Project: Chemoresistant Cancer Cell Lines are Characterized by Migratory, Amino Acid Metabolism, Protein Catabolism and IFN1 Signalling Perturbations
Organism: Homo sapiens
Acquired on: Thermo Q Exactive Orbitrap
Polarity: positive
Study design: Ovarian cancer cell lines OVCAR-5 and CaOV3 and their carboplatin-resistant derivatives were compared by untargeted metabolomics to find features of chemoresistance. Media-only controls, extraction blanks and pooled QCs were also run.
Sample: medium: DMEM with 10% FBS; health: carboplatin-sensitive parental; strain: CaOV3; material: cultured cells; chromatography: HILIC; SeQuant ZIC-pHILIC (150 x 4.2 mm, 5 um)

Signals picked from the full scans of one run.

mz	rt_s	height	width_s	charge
250.808	1009	1.3e6	45	-
176.869	1009	9.8e5	9	-
298.813	1010	3.3e6	46	-
394.193	1011	1.5e6	15	-
337.261	1011	1.1e6	10	-
337.105	1012	3.0e6	5	-
337.250	1012	2.2e6	6	-
273.144	1012	9.8e5	11	-
292.159	1012	9.7e5	9	-
337.214	1013	4.1e6	15	-
622.727	1013	1.7e6	39	-
485.033	1013	1.4e6	10	-
218.125	1013	1.2e6	13	-
217.130	1014	2.4e6	15	-
548.261	1014	1.7e6	12	-
757.718	1014	1.5e6	25	2
618.073	1014	1.2e6	10	-
291.155	1015	5.1e6	16	-
293.182	1015	4.1e6	17	-
441.146	1015	3.8e6	16	-
617.822	1015	1.8e6	5	-
173.140	1015	1.8e6	18	-
706.367	1015	1.7e6	11	-
460.771	1015	1.5e6	39	-
114.092	1015	1.1e6	18	-
520.254	1015	9.5e5	17	-
347.180	1016	6.3e6	15	1
375.128	1016	5.8e6	15	1
385.078	1016	3.5e6	15	-
738.739	1016	2.8e6	5	-
327.161	1016	2.3e6	11	2
147.113	1016	1.3e6	15	-
426.104	1016	1.1e6	15	-
96.928	1017	5.6e6	25	-
360.814	1017	2.1e6	43	-
413.084	1017	1.7e6	14	-
660.682	1017	1.0e6	29	-
337.227	1018	3.3e6	12	-
337.205	1018	3.3e6	15	-
298.986	1018	1.5e6	13	-
168.923	1018	1.4e6	52	-
341.165	1018	1.3e6	14	-
261.031	1019	2.5e6	14	-
719.763	1020	2.1e6	21	2
176.869	1020	1.7e6	8	-
223.075	1021	5.6e6	14	1
363.168	1021	2.9e6	16	-
336.944	1021	1.1e6	14	-
718.470	1022	2.4e6	92	-
340.830	1023	2.9e6	58	-
359.237	1024	4.9e6	122	-
180.872	1024	2.0e6	58	-
411.189	1024	1.8e6	106	-
140.918	1024	1.0e6	49	-
277.103	1024	1.0e6	9	-
96.928	1025	6.3e6	15	-
938.568	1025	1.1e6	29	-
234.840	1026	3.2e6	53	-
838.613	1026	2.5e6	36	1
642.697	1026	1.2e6	34	-
676.656	1027	3.0e6	40	-
492.303	1027	2.8e6	100	-
740.655	1027	2.8e6	36	-
678.654	1027	2.0e6	29	-
922.309	1027	1.2e6	8	-
476.745	1027	6.9e6	48	1
359.739	1027	2.1e6	46	-
902.328	1027	1.5e6	25	2
739.241	1027	1.5e6	20	-
876.568	1027	1.4e6	28	-
578.699	1027	1.3e6	35	-
138.920	1028	5.4e6	69	-
640.699	1028	4.1e6	43	-
414.743	1028	3.1e6	44	-
440.787	1029	3.0e6	52	-
840.610	1029	1.8e6	34	1
778.609	1029	1.4e6	32	-
538.745	1030	6.3e6	44	-
372.752	1030	1.6e6	40	-
416.742	1030	1.4e6	34	-
370.754	1031	3.4e6	44	-
776.612	1031	1.6e6	38	-
316.785	1032	4.0e6	51	-
738.656	1032	3.7e6	42	-
576.701	1032	2.4e6	35	-
176.869	1032	1.7e6	10	-
940.285	1032	1.4e6	29	2
514.700	1032	9.8e5	32	-
878.565	1032	9.6e5	34	-
940.565	1032	9.4e5	24	-
418.965	1033	4.9e6	11	1
278.830	1033	3.7e6	57	-
540.744	1033	2.9e6	36	-
456.922	1033	2.9e6	12	1
238.876	1033	2.1e6	64	-
327.080	1033	2.0e6	9	-
493.301	1033	1.1e6	87	1
656.834	1033	1.0e6	15	-
242.642	1034	3.9e6	21	2
921.307	1034	1.6e6	32	2
556.878	1034	1.5e6	12	-
287.087	1035	1.5e6	11	-
263.087	1035	1.5e6	9	-
295.094	1036	1.2e6	14	-
442.147	1037	5.0e6	16	1
177.879	1037	1.6e6	52	-
452.698	1037	1.3e6	38	-
480.103	1037	2.8e6	15	1
219.027	1038	6.2e6	14	-
96.928	1040	5.8e6	14	-
265.131	1040	4.3e6	80	-
252.048	1041	3.3e6	66	-
706.225	1041	1.1e6	14	-
675.072	1042	1.2e6	15	-
484.117	1043	1.5e6	14	-
802.937	1043	1.2e6	12	1
251.055	1044	2.6e6	72	-
713.028	1044	1.0e6	14	-
689.070	1045	6.8e6	14	1
727.027	1045	4.2e6	15	1
176.869	1045	1.4e6	11	-
194.033	1045	1.2e6	23	-
746.098	1045	1.1e6	17	-
902.901	1045	1.1e6	11	-
677.069	1045	9.4e5	15	1
764.982	1046	2.7e6	13	1
616.160	1046	1.7e6	14	1
617.822	1046	1.2e6	7	-
215.007	1046	1.1e6	12	-
379.104	1047	2.8e6	15	2
618.074	1050	1.0e6	7	-
96.928	1053	4.9e6	10	-
360.239	1056	1.1e6	25	-
717.467	1057	5.3e6	97	-
132.077	1057	1.5e6	5	-
304.162	1064	4.0e6	14	-
469.137	1064	1.3e6	14	-
719.469	1064	1.1e6	68	-
144.994	1065	1.0e6	25	-
813.168	1066	3.4e6	16	1
195.106	1066	2.7e6	28	-
218.043	1066	1.2e6	23	-
232.058	1067	2.3e6	36	-
777.210	1067	1.8e6	15	1
841.783	1068	1.0e6	15	-
776.214	1070	3.5e6	16	-
851.123	1071	1.5e6	16	-
145.002	1071	1.1e6	5	-
375.223	1083	3.6e6	14	1
188.116	1084	4.0e6	14	2
744.587	1085	1.1e6	14	-
144.962	1091	9.4e5	28	-
96.928	1094	2.2e6	22	-
841.700	1095	9.4e5	12	-
145.002	1099	1.2e6	7	-
112.087	1105	1.4e6	90	-
728.314	1119	1.3e6	8	-
841.783	1119	1.2e6	5	-
728.144	1120	1.3e6	10	-
175.119	1123	1.8e6	67	-
268.946	1123	1.2e6	8	-
145.005	1124	9.7e5	8	-
97.991	1125	9.4e5	23	-
212.842	1126	1.9e6	21	-
618.073	1126	9.4e5	20	-
145.002	1127	1.4e6	14	-
372.011	1127	1.3e6	138	-
174.887	1128	6.6e6	15	-
310.810	1128	2.5e6	13	-
470.144	1128	1.3e6	15	-
728.395	1128	1.1e6	15	-
176.884	1129	1.1e6	13	-
696.538	1130	1.5e6	192	-
268.951	1130	1.2e6	8	-
210.061	1130	5.7e6	14	1
192.888	1130	3.0e6	153	-
370.013	1130	2.3e6	164	1
415.777	1130	1.6e6	97	-
248.022	1130	1.2e6	9	-
158.912	1130	1.0e6	15	-
105.954	1131	4.9e6	164	-
133.028	1131	1.9e6	9	-
617.823	1131	1.0e6	14	-
153.957	1132	2.1e6	11	-
294.836	1132	1.1e6	13	-
144.973	1133	1.5e6	28	-
144.970	1134	1.5e6	166	-
424.102	1135	3.4e6	14	1
145.979	1135	1.6e6	146	-
309.129	1135	1.3e6	15	-
306.093	1136	5.1e6	14	1
471.375	1136	2.3e6	208	-
144.998	1137	1.1e6	20	-
344.049	1139	2.8e6	7	1
411.780	1140	1.4e6	80	-
777.107	1140	1.0e6	5	-
94.930	1146	1.8e6	5	-
206.158	1148	1.0e6	22	-
659.978	1149	1.1e6	7	-
717.467	1149	1.1e6	22	-
841.865	1149	9.6e5	5	-
194.886	1151	2.8e6	156	-
276.196	1151	1.0e6	78	-
714.810	1151	9.8e5	5	-
236.917	1152	2.5e6	159	-
351.752	1154	1.1e6	22	-
283.818	1154	9.5e5	108	-
413.778	1155	2.2e6	109	1
260.197	1155	1.7e6	22	-
326.844	1158	5.6e6	121	-
453.845	1159	1.9e6	97	-
276.728	1159	1.6e6	118	-
112.087	1159	1.3e6	123	-
672.367	1159	1.2e6	5	-
160.902	1161	1.8e6	34	-
659.824	1162	1.4e6	16	-
325.849	1162	9.4e5	122	-
714.476	1163	1.3e6	9	-
341.764	1164	1.8e6	99	-
659.671	1167	1.5e6	15	-
714.559	1168	1.6e6	26	2
146.165	1169	1.9e6	42	-
617.948	1169	1.4e6	6	-
144.966	1169	1.1e6	12	-
145.002	1169	1.1e6	9	-
331.254	1169	1.0e6	41	-
144.928	1169	1.0e6	34	-
681.517	1170	1.3e6	181	-
779.518	1170	1.0e6	5	-
714.392	1170	9.4e5	17	3
659.749	1171	1.5e6	16	-
599.402	1171	1.2e6	173	-
374.237	1172	2.4e6	200	-
659.902	1172	2.1e6	6	-
106.086	1172	1.1e6	97	-
660.133	1172	9.7e5	5	-
710.222	1172	9.6e5	8	-
123.055	1172	2.9e6	552	-
779.699	1172	1.3e6	7	-
659.979	1173	1.5e6	8	-
714.809	1176	1.9e6	11	-
659.825	1176	1.8e6	4	-
475.326	1176	1.8e6	107	-
659.595	1176	1.0e6	23	-
714.642	1179	2.1e6	5	-
841.782	1181	1.4e6	14	-
660.057	1181	1.1e6	9	-
714.976	1181	9.9e5	11	-
598.069	1182	7.2e6	12	1
349.265	1182	1.1e6	87	-
405.009	1183	1.2e6	10	-
618.073	1183	1.2e6	21	-
603.024	1184	1.3e6	12	1
714.893	1184	1.3e6	8	-
659.669	1184	1.0e6	10	-
621.695	1184	9.6e5	5	-
351.250	1185	1.9e6	29	-
841.867	1187	1.2e6	17	-
617.823	1193	1.2e6	5	-
621.569	1193	1.2e6	16	-
777.108	1193	9.6e5	9	-
250.038	1195	1.6e6	18	-
488.686	1195	1.1e6	9	-
777.186	1197	9.8e5	7	-
175.119	1200	3.3e6	70	-
221.150	1200	1.0e6	16	-
128.954	1200	9.5e5	21	-
621.319	1201	2.5e6	37	-
185.129	1201	1.5e6	13	-
203.164	1201	1.0e6	62	-
308.218	1202	1.8e6	24	-
369.250	1203	2.3e6	16	-
842.117	1203	1.0e6	6	-
243.158	1204	1.8e6	16	-
194.118	1205	1.4e6	239	-
357.250	1206	1.0e6	18	1
234.077	1207	5.1e6	35	1
709.793	1208	1.9e6	21	-
104.071	1208	1.1e6	82	-
555.147	1209	2.9e6	6	1
553.207	1209	2.0e6	7	2
621.694	1209	1.6e6	5	-
828.256	1209	1.2e6	15	-
777.262	1209	9.4e5	7	-
345.062	1211	4.6e6	12	-
214.091	1211	4.6e6	24	1
621.569	1211	1.2e6	16	-
214.100	1211	1.0e6	17	-
828.422	1211	9.6e5	17	-
710.078	1212	3.6e6	7	-
621.193	1212	2.0e6	15	-
470.145	1212	1.6e6	14	-
401.050	1212	9.7e5	12	-
681.101	1213	6.6e6	9	1
986.198	1213	5.1e6	7	1
276.071	1213	4.5e6	7	1
102.055	1213	1.2e6	8	-
441.136	1213	1.2e6	8	-
129.019	1213	1.1e6	7	-
240.050	1213	1.0e6	7	-
618.199	1213	9.8e5	24	-
194.045	1214	4.6e6	8	1
286.056	1214	3.8e6	7	1
258.061	1214	3.5e6	7	-
212.056	1214	3.1e6	8	-
981.241	1214	2.3e6	5	1
453.172	1214	2.2e6	9	-
710.221	1214	2.0e6	26	-
439.156	1214	1.6e6	8	1
176.034	1214	9.4e5	8	-
629.161	1215	2.0e6	9	1
643.146	1215	1.5e6	7	-
533.166	1215	1.1e6	10	-
617.948	1216	1.3e6	16	-
1002.168	1216	1.2e6	7	1
346.063	1216	1.1e6	12	-
841.867	1217	9.6e5	15	-
104.107	1218	2.7e6	65	-
709.935	1218	2.9e6	8	-
234.077	1221	4.6e6	22	-
621.444	1221	1.9e6	15	-
250.051	1222	2.5e6	17	-
710.364	1227	1.3e6	50	-
224.128	1228	2.1e6	268	-
97.992	1228	1.3e6	79	-
144.994	1229	1.0e6	49	-
298.187	1229	1.3e6	17	1
266.115	1231	1.3e6	135	-
122.071	1231	1.3e6	149	-
451.120	1231	1.2e6	7	1
351.250	1233	1.3e6	55	-
470.271	1235	4.8e6	16	-
471.274	1238	1.2e6	16	1
130.086	1240	1.3e6	28	-
621.695	1241	1.2e6	6	-
621.318	1242	1.9e6	5	-
709.648	1242	1.3e6	5	-
308.218	1244	2.1e6	64	-
141.114	1244	1.5e6	100	-
162.985	1245	1.0e6	85	-
147.113	1249	3.0e6	16	1
712.079	1256	9.3e5	6	-
191.139	1258	2.4e6	11	1
252.163	1263	5.3e6	10	2
123.594	1263	4.9e6	4	-
97.992	1263	1.8e6	72	-
139.018	1263	1.8e6	148	-
155.079	1263	1.6e6	12	-
104.107	1263	1.2e6	14	-
146.165	1264	1.9e6	83	-
177.087	1265	1.4e6	11	-
344.185	1265	1.3e6	11	1
710.221	1265	1.0e6	5	-
188.140	1277	4.7e6	14	1
144.102	1277	1.2e6	15	-
189.135	1294	5.6e6	14	1
710.077	1297	1.5e6	16	-
621.444	1298	1.3e6	6	-
147.132	1299	2.0e6	6	-
147.092	1300	2.8e6	10	-
621.319	1300	1.0e6	6	-
358.201	1301	6.5e6	27	1
147.068	1302	1.7e6	13	-
147.136	1303	3.3e6	6	-
147.097	1303	2.9e6	11	-
147.065	1303	2.0e6	10	-
147.162	1303	1.7e6	12	-
315.201	1304	2.1e6	18	1
621.193	1304	1.3e6	6	-
169.095	1304	7.0e6	25	1
148.110	1304	5.5e6	15	-
155.127	1304	2.6e6	15	-
129.102	1305	6.4e6	17	-
709.791	1305	1.5e6	15	-
147.101	1306	4.2e6	18	1
147.122	1307	4.5e6	15	-
130.095	1307	1.3e6	12	-
710.363	1307	1.2e6	14	-
226.086	1308	1.2e6	21	-
477.271	1308	9.4e5	18	-
710.220	1309	1.2e6	6	-
147.132	1311	2.5e6	8	-
130.050	1318	9.5e5	323	-
234.077	1323	1.4e6	47	-
97.992	1336	1.1e6	52	-
175.148	1366	1.7e6	7	-
175.094	1373	2.9e6	9	-
175.103	1375	5.5e6	21	1
158.093	1375	4.0e6	26	1
177.124	1375	2.8e6	26	-
371.212	1375	1.3e6	19	-
175.090	1376	2.7e6	17	-
175.152	1376	1.9e6	12	-
197.101	1377	2.8e6	28	-
130.098	1377	2.8e6	26	1
618.074	1377	1.0e6	8	-
621.318	1377	9.3e5	18	-
176.116	1378	7.3e6	27	-
185.127	1378	6.2e6	25	-
386.207	1378	6.0e6	27	1
